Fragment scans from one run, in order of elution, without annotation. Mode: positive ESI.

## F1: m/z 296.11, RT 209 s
93.0698 | 33
109.0650 | 33
119.0856 | 34
124.0756 | 34
135.0809 | 40
145.1012 | 47
147.0808 | 46
161.0960 | 40
173.0959 | 44
177.0910 | 38
187.1126 | 37
189.0911 | 40
191.1060 | 62
205.0858 | 41
206.1179 | 40
215.1065 | 57
233.0794 | 43
233.1155 | 62
234.1127 | 45
251.1416 | 58
252.1220 | 53
261.1104 | 56
278.1033 | 63
278.1389 | 55
279.0868 | 41
279.1278 | 95
280.1170 | 61
296.1133 | 100

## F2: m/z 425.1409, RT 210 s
173.0960 | 36
201.0916 | 41
227.1068 | 45
229.1226 | 36
253.1235 | 38
255.1016 | 38
269.1169 | 40
271.0967 | 35
285.1111 | 37
299.1282 | 49
315.1210 | 43
327.1233 | 47
343.1193 | 41
345.0971 | 36
345.1350 | 78
361.1285 | 57
363.1076 | 36
363.1466 | 42
373.1296 | 65
389.1200 | 37
390.1162 | 46
391.1015 | 40
391.1423 | 100
407.1358 | 78
408.1216 | 51
408.1784 | 38
409.1584 | 67
425.1380 | 82

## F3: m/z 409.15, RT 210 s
95.0494 | 26
185.0961 | 20
211.1119 | 25
215.1075 | 20
253.1223 | 19
255.1013 | 25
255.1376 | 21
283.1331 | 20
285.1126 | 26
309.1116 | 19
327.1228 | 28
328.1214 | 21
329.1023 | 24
329.1397 | 20
345.1349 | 39
346.1325 | 35
347.1095 | 26
363.1464 | 22
364.1425 | 22
373.1315 | 33
374.1249 | 27
375.1078 | 19
375.1491 | 25
391.1456 | 58
392.1320 | 46
393.1214 | 27
393.1690 | 23
409.1506 | 100

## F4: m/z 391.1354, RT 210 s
83.0494 | 3
95.0493 | 3
109.0652 | 5
119.0857 | 3
123.0806 | 3
147.0804 | 3
149.0235 | 100
150.0271 | 7
151.0753 | 4
157.1015 | 3
161.0966 | 3
167.0341 | 11
167.0703 | 3
189.0913 | 4
211.1121 | 4
293.1016 | 4
299.1282 | 4
311.1133 | 4
327.1247 | 5
328.1216 | 4
339.1072 | 5
345.1353 | 4
346.1331 | 5
347.1606 | 3
357.1157 | 4
373.1335 | 10
374.1259 | 9
374.1658 | 6

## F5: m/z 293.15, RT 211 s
105.0701 | 6
119.0858 | 7
124.0760 | 12
138.0915 | 7
157.1017 | 7
159.0807 | 7
159.1172 | 9
187.1122 | 7
201.0910 | 8
202.1230 | 7
204.1389 | 6
229.1229 | 7
230.0821 | 6
230.1172 | 16
231.1488 | 6
233.1285 | 6
234.1124 | 8
234.9343 | 15
247.1429 | 10
248.1276 | 27
249.1606 | 8
257.1280 | 6
258.1122 | 10
275.1006 | 6
275.1385 | 37
276.0883 | 9
276.1216 | 66
293.1491 | 100

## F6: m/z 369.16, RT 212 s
171.1173 | 40
173.0965 | 56
189.0908 | 44
199.1116 | 40
203.1072 | 39
215.1075 | 48
227.1075 | 48
243.1007 | 46
245.1171 | 52
259.0964 | 45
261.1115 | 51
287.1285 | 43
289.1068 | 66
305.1024 | 57
307.1182 | 65
317.1019 | 46
317.1388 | 60
323.1138 | 42
333.0995 | 41
333.1310 | 49
334.1314 | 50
335.1128 | 100
335.1495 | 56
351.1045 | 50
351.1549 | 41
352.1025 | 45
352.1406 | 79
353.1223 | 77

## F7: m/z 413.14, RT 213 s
215.1063 | 38
227.1078 | 32
241.1233 | 33
243.1013 | 40
245.1176 | 32
261.1107 | 31
269.1172 | 39
271.1330 | 36
273.1119 | 36
287.1278 | 51
289.1073 | 34
315.1225 | 77
331.1184 | 42
333.0966 | 56
333.1344 | 85
343.1179 | 42
349.1296 | 46
351.1051 | 54
351.1446 | 41
361.0918 | 39
361.1289 | 82
377.1197 | 34
378.1205 | 31
379.1021 | 72
379.1398 | 100
395.1364 | 34
396.1269 | 34
397.1563 | 45

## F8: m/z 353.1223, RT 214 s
159.0804 | 33
173.0962 | 38
175.0756 | 33
203.1066 | 34
215.1071 | 43
217.1225 | 36
229.1218 | 39
243.1018 | 43
245.1166 | 34
261.1123 | 35
273.1127 | 37
289.1084 | 47
290.1047 | 33
290.1402 | 41
291.1282 | 34
307.1202 | 36
308.1133 | 37
309.1444 | 35
317.1055 | 34
318.1043 | 41
318.1317 | 43
319.1191 | 44
335.1145 | 74
335.1582 | 40
336.1087 | 72
336.1453 | 86
337.1317 | 54
353.1241 | 100

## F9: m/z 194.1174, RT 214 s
79.0544 | 2
91.0544 | 2
93.0701 | 3
95.0492 | 1
105.0698 | 1
107.0492 | 6
107.0856 | 2
109.0646 | 2
121.0647 | 2
121.1011 | 2
131.0859 | 2
135.0441 | 51
135.0805 | 3
136.0475 | 5
136.0761 | 4
148.0757 | 2
149.0607 | 3
149.0963 | 5
150.0917 | 3
152.0708 | 1
166.1224 | 2
176.0703 | 2
176.1067 | 3
177.0907 | 3
177.1033 | 2
178.0866 | 2
194.1175 | 100

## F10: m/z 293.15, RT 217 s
105.0700 | 5
110.0601 | 6
124.0758 | 10
136.0757 | 8
138.0917 | 6
152.0710 | 8
159.0810 | 7
159.1170 | 6
161.0963 | 6
173.0958 | 7
187.1123 | 6
188.1076 | 6
201.0910 | 5
202.1227 | 8
204.1026 | 5
204.1384 | 9
220.0972 | 5
229.0865 | 5
229.1236 | 6
230.1181 | 24
247.1428 | 9
248.1275 | 26
258.1129 | 9
275.0992 | 5
275.1385 | 33
276.0888 | 9
276.1221 | 100
293.1490 | 92

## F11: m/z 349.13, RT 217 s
135.0803 | 11
145.1012 | 10
157.1015 | 12
171.1169 | 12
173.0963 | 11
183.1168 | 10
187.1116 | 12
199.1117 | 13
215.1073 | 12
225.0911 | 12
225.1276 | 10
229.1226 | 10
243.1015 | 11
252.1602 | 10
268.1545 | 28
285.1124 | 18
303.1257 | 13
304.1184 | 19
304.1566 | 13
305.1465 | 13
313.1084 | 12
313.1446 | 12
331.1239 | 33
331.1605 | 14
332.1143 | 31
332.1516 | 28
333.1436 | 11
349.1314 | 100

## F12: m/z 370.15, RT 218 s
109.0648 | 31
159.0807 | 31
161.0964 | 33
173.0965 | 37
189.0909 | 36
199.1124 | 30
201.0906 | 43
215.1075 | 46
217.0865 | 35
219.1025 | 32
243.1013 | 50
243.1383 | 36
245.1177 | 39
247.0957 | 32
261.1121 | 58
271.1011 | 35
271.1318 | 46
289.1073 | 94
289.1435 | 48
307.1180 | 84
317.1021 | 61
317.1385 | 59
335.1125 | 100
335.1495 | 57
352.1396 | 29
353.1218 | 86
353.1667 | 38
370.1476 | 47

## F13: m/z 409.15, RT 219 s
109.0648 | 20
175.0757 | 20
227.1069 | 18
239.1064 | 21
243.1002 | 21
255.1018 | 19
255.1383 | 19
257.1165 | 24
283.1327 | 19
285.1122 | 20
299.1279 | 19
327.1229 | 32
329.1389 | 21
345.1350 | 35
346.1322 | 33
347.1537 | 22
363.1501 | 20
364.1418 | 19
373.1273 | 29
374.1237 | 28
375.1003 | 21
375.1487 | 30
391.1426 | 52
392.1340 | 50
392.1811 | 21
393.1189 | 23
393.1635 | 26
409.1494 | 100

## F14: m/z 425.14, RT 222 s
159.0811 | 41
211.1108 | 43
213.0914 | 39
227.1072 | 40
229.1225 | 42
253.1228 | 48
255.1011 | 48
255.1379 | 47
273.1099 | 41
285.1119 | 44
299.1284 | 51
301.1065 | 42
315.1230 | 57
327.1230 | 63
343.1185 | 53
345.0966 | 41
345.1348 | 100
361.1272 | 62
363.1081 | 40
363.1454 | 61
373.1289 | 85
389.1194 | 47
390.1227 | 50
391.0924 | 50
391.1423 | 98
407.1327 | 83
408.1239 | 65
409.1543 | 69

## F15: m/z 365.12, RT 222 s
199.1117 | 17
213.0920 | 15
215.1069 | 13
227.1072 | 15
229.1214 | 14
231.1021 | 13
245.1166 | 14
255.1019 | 15
255.1379 | 14
257.1181 | 16
273.1121 | 18
283.1337 | 13
301.1128 | 19
301.1449 | 19
302.1039 | 13
303.1254 | 18
319.1198 | 22
320.1113 | 14
320.1521 | 15
321.1427 | 16
329.1405 | 17
330.1369 | 14
347.1140 | 33
347.1561 | 31
348.1088 | 31
348.1479 | 40
349.1321 | 21
365.1223 | 100

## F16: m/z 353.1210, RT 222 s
157.1016 | 27
173.0962 | 29
185.0965 | 25
199.1123 | 25
215.1070 | 33
229.1221 | 29
243.1017 | 28
245.1160 | 26
261.1097 | 26
271.0974 | 32
273.1117 | 40
289.1072 | 43
289.1440 | 25
290.1056 | 27
290.1353 | 25
291.1246 | 26
307.1191 | 28
308.1143 | 30
317.1027 | 24
317.1393 | 30
318.1357 | 32
319.1190 | 37
335.1119 | 59
335.1522 | 31
336.1085 | 52
336.1460 | 49
337.1306 | 38
353.1223 | 100

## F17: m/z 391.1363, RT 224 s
95.0492 | 4
107.0855 | 5
109.0650 | 4
119.0855 | 4
121.0651 | 4
149.0234 | 100
150.0270 | 8
151.0754 | 4
157.1012 | 4
167.0340 | 12
211.1123 | 4
293.1016 | 4
299.1274 | 4
311.1116 | 4
321.1332 | 5
327.1223 | 4
328.1194 | 5
339.1082 | 5
345.1359 | 5
346.1323 | 4
356.1490 | 4
357.1185 | 4
373.1286 | 7
373.1729 | 5
374.1199 | 6
374.1656 | 8
375.1562 | 4
391.1394 | 43

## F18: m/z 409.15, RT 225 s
183.1167 | 16
199.1117 | 16
211.1117 | 17
229.1228 | 17
257.1180 | 21
271.0968 | 16
271.1327 | 18
285.1123 | 23
299.1276 | 19
311.1274 | 22
327.1227 | 27
328.1211 | 16
329.1391 | 34
345.1354 | 32
346.1324 | 27
347.1514 | 26
357.1347 | 17
363.1464 | 19
364.1436 | 17
373.1284 | 25
374.1231 | 24
375.1006 | 21
375.1487 | 30
391.1426 | 39
392.1324 | 49
393.1190 | 24
393.1646 | 30
409.1486 | 100

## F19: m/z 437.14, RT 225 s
109.0648 | 18
145.1012 | 21
175.0753 | 18
199.1113 | 17
211.1117 | 24
223.1116 | 17
227.1069 | 22
253.1224 | 18
267.1372 | 19
283.1318 | 17
285.1122 | 16
311.1274 | 20
327.1223 | 18
329.1385 | 23
339.1227 | 18
355.1555 | 19
357.1338 | 30
374.1292 | 16
375.1452 | 22
401.1245 | 19
401.1650 | 17
402.1227 | 22
403.1419 | 29
419.1297 | 37
420.1295 | 31
420.1797 | 39
421.1583 | 30
437.1401 | 100

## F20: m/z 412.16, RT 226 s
173.0964 | 27
185.0964 | 25
189.0906 | 25
201.0911 | 24
227.1068 | 25
229.1221 | 27
239.1073 | 25
241.1229 | 29
243.1010 | 33
245.1158 | 25
257.1172 | 37
269.1168 | 27
285.1117 | 50
285.1477 | 25
287.1272 | 26
289.1077 | 26
303.1221 | 49
313.1064 | 41
313.1431 | 32
331.1173 | 76
331.1539 | 44
349.1292 | 71
359.1115 | 49
359.1487 | 42
377.1216 | 100
377.1610 | 30
395.1328 | 70
412.1539 | 32

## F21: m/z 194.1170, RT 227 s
89.0598 | 2
91.0543 | 2
93.0699 | 3
95.0492 | 2
105.0698 | 1
107.0491 | 6
107.0857 | 2
110.0601 | 2
121.0648 | 2
121.1011 | 3
131.0856 | 2
135.0441 | 51
135.0804 | 3
136.0473 | 6
149.0597 | 2
149.0965 | 5
150.0911 | 4
153.0910 | 2
166.1228 | 4
176.0708 | 2
176.1067 | 4
177.0901 | 2
194.1175 | 100

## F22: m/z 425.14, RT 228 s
109.0650 | 31
199.1119 | 31
213.1279 | 32
215.1069 | 32
227.1069 | 32
239.1070 | 32
253.1230 | 32
255.1019 | 32
257.1171 | 42
269.1163 | 34
271.1328 | 33
299.1272 | 48
315.1231 | 35
317.1387 | 39
327.1226 | 57
343.1182 | 39
344.1167 | 32
345.1344 | 72
361.1300 | 47
363.1446 | 45
373.1269 | 66
389.1196 | 39
390.1143 | 39
391.1015 | 32
391.1415 | 100
407.1310 | 61
408.1229 | 53
409.1534 | 76

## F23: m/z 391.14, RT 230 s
83.0492 | 4
93.0701 | 4
95.0492 | 5
109.0648 | 4
119.0855 | 4
149.0234 | 100
149.0961 | 4
150.0269 | 8
167.0338 | 7
177.0908 | 4
187.0754 | 4
201.0915 | 4
211.1114 | 5
239.1068 | 4
241.1223 | 4
327.1221 | 6
327.1607 | 4
328.1236 | 5
339.1078 | 4
345.1335 | 7
346.1296 | 5
355.1201 | 5
357.1152 | 4
373.1269 | 9
373.1707 | 5
374.1215 | 10
374.1634 | 9
391.1394 | 47

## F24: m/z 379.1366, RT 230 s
121.0647 | 17
135.0802 | 17
157.1014 | 19
171.1169 | 17
173.0962 | 17
199.1115 | 18
213.1274 | 21
227.1071 | 26
241.1234 | 22
255.1002 | 20
269.1165 | 21
273.1129 | 20
287.1276 | 24
297.1112 | 23
299.1277 | 22
315.1231 | 29
316.1209 | 19
317.1404 | 28
333.1366 | 26
334.1320 | 24
343.1188 | 22
344.1523 | 21
361.1288 | 51
361.1768 | 23
362.1216 | 44
362.1627 | 30
363.1453 | 21
379.1386 | 100

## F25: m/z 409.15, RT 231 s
199.1112 | 22
211.1118 | 20
229.1219 | 24
241.1212 | 22
253.1220 | 21
257.1179 | 25
271.1333 | 19
283.1321 | 19
285.1122 | 28
299.1265 | 24
317.1392 | 22
327.1221 | 26
329.1383 | 35
345.1357 | 39
346.1277 | 29
347.1110 | 20
347.1505 | 35
357.1341 | 25
363.1457 | 20
373.1283 | 29
374.1231 | 32
375.1010 | 23
375.1479 | 38
391.1423 | 62
392.1310 | 63
392.1750 | 22
393.1626 | 32
409.1483 | 100

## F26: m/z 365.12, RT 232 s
157.1017 | 18
159.0806 | 18
173.0960 | 17
187.1115 | 18
199.1117 | 22
211.1127 | 19
213.0914 | 16
215.1055 | 17
227.1069 | 17
231.0998 | 18
257.1170 | 22
273.1125 | 19
283.1336 | 20
301.1073 | 22
301.1438 | 24
302.1397 | 22
303.1254 | 16
319.1198 | 20
320.1195 | 17
320.1511 | 22
329.1409 | 24
330.1364 | 25
347.1121 | 40
347.1562 | 28
348.1028 | 22
348.1463 | 53
349.1321 | 19
365.1220 | 100

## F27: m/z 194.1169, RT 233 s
79.0545 | 1
89.0598 | 1
91.0542 | 2
93.0700 | 3
95.0492 | 1
107.0491 | 4
107.0856 | 3
109.0647 | 1
110.0601 | 2
121.0647 | 2
121.1009 | 2
131.0854 | 1
134.0602 | 1
135.0440 | 50
135.0804 | 4
136.0476 | 5
149.0597 | 3
149.0962 | 4
150.0916 | 2
153.0912 | 1
176.0711 | 2
176.1067 | 5
177.0910 | 2
194.1174 | 100

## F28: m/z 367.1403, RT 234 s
159.1171 | 22
173.0965 | 28
189.0908 | 26
201.0913 | 26
203.1066 | 22
213.1278 | 24
215.1066 | 37
241.1228 | 27
243.1013 | 33
245.1164 | 23
257.1173 | 39
259.1324 | 29
275.1284 | 24
285.1120 | 31
287.1275 | 30
303.1228 | 56
304.1197 | 31
305.1390 | 24
315.1215 | 21
321.1351 | 26
331.1178 | 32
332.1141 | 26
333.1339 | 50
349.1309 | 60
350.1234 | 48
350.1647 | 32
351.1452 | 39
367.1377 | 100

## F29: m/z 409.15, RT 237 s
171.1169 | 16
201.0910 | 17
211.1119 | 16
227.1072 | 22
239.1071 | 18
241.1216 | 16
255.1376 | 17
257.1175 | 18
259.0966 | 16
283.1320 | 27
299.1274 | 18
327.1220 | 30
329.1008 | 18
329.1385 | 33
345.1344 | 30
346.1297 | 25
347.1500 | 29
357.1347 | 17
364.1393 | 23
373.1266 | 32
374.1213 | 27
375.1471 | 41
391.1385 | 47
392.1316 | 32
392.1805 | 21
393.1095 | 19
393.1615 | 32
409.1469 | 100

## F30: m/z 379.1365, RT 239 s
109.0646 | 12
173.0962 | 12
199.1118 | 13
213.1273 | 11
215.1060 | 13
225.1270 | 13
227.1072 | 15
241.1222 | 13
253.1224 | 12
269.1168 | 17
287.1278 | 17
297.1115 | 14
299.1282 | 12
315.1229 | 25
315.1587 | 12
316.1214 | 15
317.1374 | 15
333.1359 | 21
334.1321 | 13
343.1167 | 13
343.1558 | 13
345.1360 | 12
361.1285 | 32
361.1753 | 13
362.1202 | 26
362.1663 | 20
363.1449 | 16
379.1385 | 100

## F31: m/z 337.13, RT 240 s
124.0758 | 16
145.1010 | 18
157.1013 | 21
161.0960 | 17
171.1166 | 19
187.1113 | 21
189.0906 | 15
199.1116 | 19
227.1076 | 21
229.1222 | 24
231.1014 | 17
245.1163 | 18
273.1130 | 28
273.1484 | 19
274.1084 | 20
274.1428 | 19
291.1251 | 26
292.1201 | 24
293.1494 | 48
301.1090 | 18
301.1411 | 17
302.1042 | 24
302.1407 | 15
319.1224 | 43
320.1140 | 39
320.1503 | 43
321.1353 | 19
337.1280 | 100

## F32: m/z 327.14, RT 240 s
119.0857 | 26
140.1071 | 34
157.1017 | 26
161.0963 | 25
175.0753 | 23
175.1121 | 34
177.0914 | 25
189.0909 | 27
191.1061 | 24
203.1066 | 38
219.1007 | 27
245.1169 | 34
247.0969 | 32
247.1333 | 33
263.1275 | 35
264.1244 | 28
265.1050 | 28
275.1271 | 34
282.1323 | 30
291.1224 | 34
292.1200 | 41
293.1014 | 54
293.1378 | 42
309.1343 | 38
310.1299 | 61
311.1115 | 36
311.1488 | 44
327.1394 | 100

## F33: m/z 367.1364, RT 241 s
171.1168 | 26
189.0909 | 23
199.1116 | 28
203.1066 | 24
213.1279 | 26
215.1067 | 36
229.1222 | 24
241.1227 | 23
243.1014 | 23
257.1167 | 39
259.1329 | 28
275.1275 | 26
285.1119 | 25
287.1275 | 36
303.1226 | 44
304.1207 | 33
305.1385 | 29
315.1216 | 22
321.1336 | 34
322.1315 | 25
331.1181 | 34
332.1150 | 24
333.1330 | 40
349.1299 | 62
350.1242 | 64
350.1616 | 43
351.1453 | 45
367.1371 | 100

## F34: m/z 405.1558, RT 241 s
95.0492 | 9
109.0647 | 12
133.1012 | 8
135.0799 | 10
151.0753 | 9
157.1012 | 9
163.0756 | 9
171.1170 | 9
173.0958 | 9
179.0701 | 9
191.0706 | 8
199.1127 | 9
211.1120 | 9
295.1323 | 9
323.1270 | 10
325.1270 | 9
341.1411 | 14
342.1364 | 9
359.1499 | 10
360.1475 | 8
362.2339 | 9
369.1373 | 10
370.1250 | 9
387.1073 | 11
387.1465 | 19
388.1398 | 18
388.1808 | 10
405.1547 | 100

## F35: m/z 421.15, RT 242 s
83.0493 | 13
109.0648 | 11
185.0959 | 15
201.0911 | 11
239.1070 | 14
241.1225 | 12
269.1171 | 12
297.1123 | 12
311.1272 | 13
312.1259 | 12
339.1220 | 14
339.1602 | 13
341.1388 | 11
343.1161 | 11
357.1346 | 13
357.1735 | 12
358.1310 | 14
359.1498 | 15
375.1450 | 19
385.1285 | 16
386.1242 | 11
386.1649 | 12
387.1461 | 18
403.1390 | 34
404.1287 | 25
404.1826 | 23
405.1582 | 15
421.1480 | 100

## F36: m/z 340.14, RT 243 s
87.0441 | 54
119.0852 | 37
145.1014 | 45
159.0805 | 38
159.1169 | 41
173.0964 | 45
175.1116 | 37
187.1117 | 54
189.0912 | 61
203.1071 | 48
215.1071 | 41
217.0867 | 42
217.1218 | 48
231.1012 | 71
231.1380 | 44
259.0965 | 73
259.1320 | 58
277.1068 | 100
277.1440 | 50
287.0912 | 39
287.1276 | 49
295.1189 | 57
305.1017 | 79
305.1381 | 92
322.1283 | 76
323.1130 | 91
323.1504 | 90
340.1412 | 71

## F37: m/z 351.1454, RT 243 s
145.1010 | 17
157.1011 | 21
159.0807 | 17
161.0958 | 17
173.0960 | 21
185.0957 | 16
199.1118 | 17
201.0906 | 16
215.1070 | 16
217.1222 | 25
227.1068 | 26
241.1216 | 16
245.1162 | 21
259.1312 | 19
269.1168 | 17
271.1323 | 16
287.1281 | 35
288.1261 | 25
305.1399 | 26
306.1344 | 25
315.1234 | 25
316.1200 | 21
317.1387 | 16
333.1371 | 38
334.1294 | 41
334.1667 | 26
335.1547 | 18
351.1444 | 100

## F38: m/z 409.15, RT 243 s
109.0650 | 22
173.0961 | 23
213.0908 | 23
239.1078 | 26
241.1222 | 22
257.1187 | 24
283.1327 | 26
285.1123 | 28
299.1277 | 34
301.1431 | 25
311.1266 | 30
327.1233 | 28
328.1219 | 23
329.1386 | 38
345.1341 | 48
346.1319 | 26
347.1497 | 33
355.1191 | 23
357.1331 | 23
364.1423 | 22
373.1277 | 37
374.1286 | 24
375.1459 | 43
391.1381 | 51
392.1293 | 54
393.1174 | 23
393.1607 | 46
409.1451 | 100

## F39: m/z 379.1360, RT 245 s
157.1012 | 15
171.1173 | 15
173.0961 | 18
187.1113 | 16
199.1113 | 16
201.0915 | 17
227.1068 | 25
229.1207 | 15
241.1237 | 15
253.1240 | 16
269.1188 | 20
271.1332 | 16
273.1120 | 18
287.1281 | 15
299.1276 | 15
315.1228 | 34
316.1192 | 19
317.1396 | 18
333.1350 | 20
334.1288 | 17
343.1186 | 23
345.1329 | 18
361.1279 | 38
361.1690 | 19
362.1218 | 32
362.1633 | 28
363.1465 | 24
379.1381 | 100

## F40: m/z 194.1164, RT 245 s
79.0544 | 1
81.0698 | 1
91.0541 | 2
93.0698 | 2
95.0491 | 2
105.0699 | 1
107.0490 | 3
107.0856 | 4
110.0600 | 3
121.0646 | 3
121.1009 | 2
131.0854 | 2
135.0439 | 47
135.0799 | 3
136.0477 | 5
148.0758 | 1
149.0601 | 2
149.0961 | 6
150.0916 | 3
153.0907 | 1
166.1226 | 1
176.0703 | 2
177.0540 | 1
177.0900 | 3
178.0862 | 2
194.1173 | 100

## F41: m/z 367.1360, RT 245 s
173.0964 | 40
189.0911 | 44
201.1276 | 37
203.1062 | 38
215.1068 | 50
217.1224 | 42
231.1011 | 39
243.1382 | 49
245.1168 | 40
259.1321 | 44
271.1323 | 56
287.1269 | 43
289.1068 | 56
289.1429 | 74
305.1379 | 62
307.1173 | 51
307.1539 | 40
315.1222 | 38
317.1014 | 43
317.1381 | 60
333.1335 | 50
334.1326 | 47
335.1115 | 100
335.1489 | 94
351.1461 | 56
352.1418 | 61
353.1230 | 73
353.1605 | 59

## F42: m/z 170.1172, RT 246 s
79.0544 | 42
81.0701 | 14
83.0493 | 4
83.0857 | 64
84.0889 | 5
86.0601 | 12
88.9526 | 4
89.0710 | 14
93.0699 | 17
97.1012 | 100
98.1045 | 10
100.0756 | 7
100.1120 | 21
107.0855 | 89
108.0888 | 11
109.1012 | 10
111.0803 | 6
117.0698 | 5
124.1120 | 49
125.0960 | 93
126.0994 | 10
135.0803 | 40
136.0838 | 5
142.1227 | 28
142.1464 | 9
152.1070 | 9
153.0910 | 17
170.1176 | 64

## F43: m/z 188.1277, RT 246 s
79.0545 | 8
81.0701 | 3
83.0857 | 15
86.0602 | 3
93.0699 | 5
97.1012 | 29
98.1046 | 3
100.1120 | 2
107.0856 | 35
108.0887 | 4
109.1012 | 3
124.1121 | 16
125.0961 | 42
126.0995 | 5
135.0804 | 26
136.0837 | 3
142.1227 | 22
143.1264 | 2
152.1071 | 9
153.0911 | 20
154.0944 | 3
170.1177 | 100
171.1020 | 3
171.1211 | 14

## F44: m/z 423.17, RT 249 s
109.0647 | 26
135.0803 | 24
223.1124 | 24
269.1168 | 28
271.1330 | 25
281.1167 | 34
295.1318 | 33
297.1479 | 25
299.1276 | 25
313.1425 | 40
315.1230 | 30
325.1432 | 29
341.1393 | 28
343.1169 | 28
359.1505 | 37
360.1484 | 30
361.1243 | 32
361.1654 | 27
371.1497 | 25
387.1457 | 33
388.1402 | 41
389.1167 | 39
389.1655 | 34
405.1168 | 29
405.1607 | 53
406.1494 | 58
407.1281 | 43
423.1665 | 100

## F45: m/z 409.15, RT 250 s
83.0494 | 21
211.1127 | 22
239.1067 | 27
241.1221 | 25
257.1161 | 22
283.1323 | 28
285.1124 | 23
299.1280 | 24
301.1442 | 21
311.1263 | 26
327.1225 | 26
329.1387 | 38
331.1168 | 21
345.1332 | 38
346.1315 | 29
347.1493 | 29
357.1338 | 33
363.1459 | 28
364.1396 | 21
373.1275 | 35
374.1243 | 29
375.1447 | 54
391.1369 | 64
392.1297 | 52
392.1837 | 27
393.1155 | 22
393.1588 | 48
409.1449 | 100

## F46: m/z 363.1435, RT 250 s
81.0702 | 11
107.0854 | 11
109.0647 | 12
127.0754 | 12
131.0859 | 10
137.0956 | 13
145.0858 | 10
157.1013 | 10
167.1071 | 11
173.0959 | 11
183.1171 | 10
185.0964 | 10
187.1118 | 11
201.0915 | 11
211.1122 | 14
257.1167 | 16
271.1319 | 12
271.1551 | 11
299.1294 | 16
300.1268 | 10
317.1391 | 21
327.1244 | 11
328.1205 | 10
345.1364 | 25
345.1740 | 11
346.1280 | 29
346.1708 | 14
363.1448 | 100

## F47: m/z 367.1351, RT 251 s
145.1013 | 31
171.1172 | 36
173.0963 | 38
187.1117 | 36
203.1060 | 30
213.1268 | 30
215.1071 | 37
229.1223 | 34
241.1228 | 39
243.1017 | 40
257.1169 | 44
259.1324 | 31
261.1118 | 35
285.1119 | 37
285.1440 | 30
287.1278 | 61
303.1226 | 66
304.1206 | 34
305.1386 | 48
321.1335 | 31
322.1303 | 30
331.1174 | 48
333.1332 | 68
349.1296 | 70
350.1256 | 63
350.1622 | 61
351.1450 | 74
367.1375 | 100

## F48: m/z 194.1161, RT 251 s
79.0544 | 1
81.0700 | 1
91.0542 | 2
93.0700 | 3
95.0492 | 1
105.0700 | 1
107.0493 | 4
107.0856 | 3
109.0650 | 1
117.0700 | 1
121.0646 | 2
121.1012 | 2
123.0806 | 1
131.0856 | 2
135.0440 | 47
135.0800 | 5
135.1165 | 1
136.0473 | 4
137.0600 | 1
149.0602 | 2
149.0961 | 6
152.1071 | 2
153.0911 | 1
176.0694 | 1
176.1069 | 2
177.0896 | 3
178.0867 | 2
194.1172 | 100

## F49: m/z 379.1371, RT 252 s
171.1173 | 12
199.1121 | 14
211.1112 | 12
227.1073 | 13
229.1220 | 13
231.1014 | 13
241.1233 | 16
245.1154 | 12
269.1161 | 14
271.1327 | 12
287.1275 | 16
297.1118 | 14
297.1480 | 12
299.1277 | 17
315.1229 | 22
315.1592 | 15
316.1216 | 14
317.1400 | 16
333.1342 | 20
334.1290 | 12
343.1182 | 17
345.1346 | 19
361.1269 | 34
361.1725 | 19
362.1190 | 24
362.1650 | 29
363.1439 | 20
379.1382 | 100

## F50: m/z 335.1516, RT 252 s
89.0599 | 13
95.0492 | 12
109.0649 | 14
119.0856 | 16
145.1014 | 16
157.1013 | 13
159.1173 | 16
161.0963 | 12
171.1165 | 15
173.0964 | 17
183.1165 | 12
187.1115 | 13
201.0912 | 13
215.1070 | 16
229.1210 | 21
243.1014 | 12
243.1375 | 15
271.1326 | 22
272.1307 | 14
289.1073 | 15
289.1458 | 17
290.1406 | 22
299.1292 | 13
317.1079 | 19
317.1417 | 26
318.1349 | 37
318.1711 | 12
335.1507 | 100

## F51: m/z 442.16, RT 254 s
109.0649 | 38
175.0755 | 34
189.0919 | 38
229.1222 | 42
231.1018 | 34
269.1167 | 35
271.1338 | 33
273.1116 | 38
287.1280 | 38
297.1477 | 35
299.1275 | 33
315.1217 | 58
333.1327 | 45
343.1173 | 66
343.1545 | 53
347.1123 | 36
361.1269 | 84
361.1693 | 55
365.1224 | 34
371.1107 | 35
371.1504 | 42
379.1380 | 71
389.1176 | 77
389.1653 | 72
407.1300 | 100
407.1734 | 35
408.1316 | 52
425.1403 | 65

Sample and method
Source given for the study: environmental samples
MS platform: Q Exactive
Preparation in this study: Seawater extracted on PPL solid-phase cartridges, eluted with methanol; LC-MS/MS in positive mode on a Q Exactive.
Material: seawater dissolved organic matter
Method: positive mode
Extract: PPL solid-phase extraction
Project: Marine DOM Hawaii K-Bay Survey
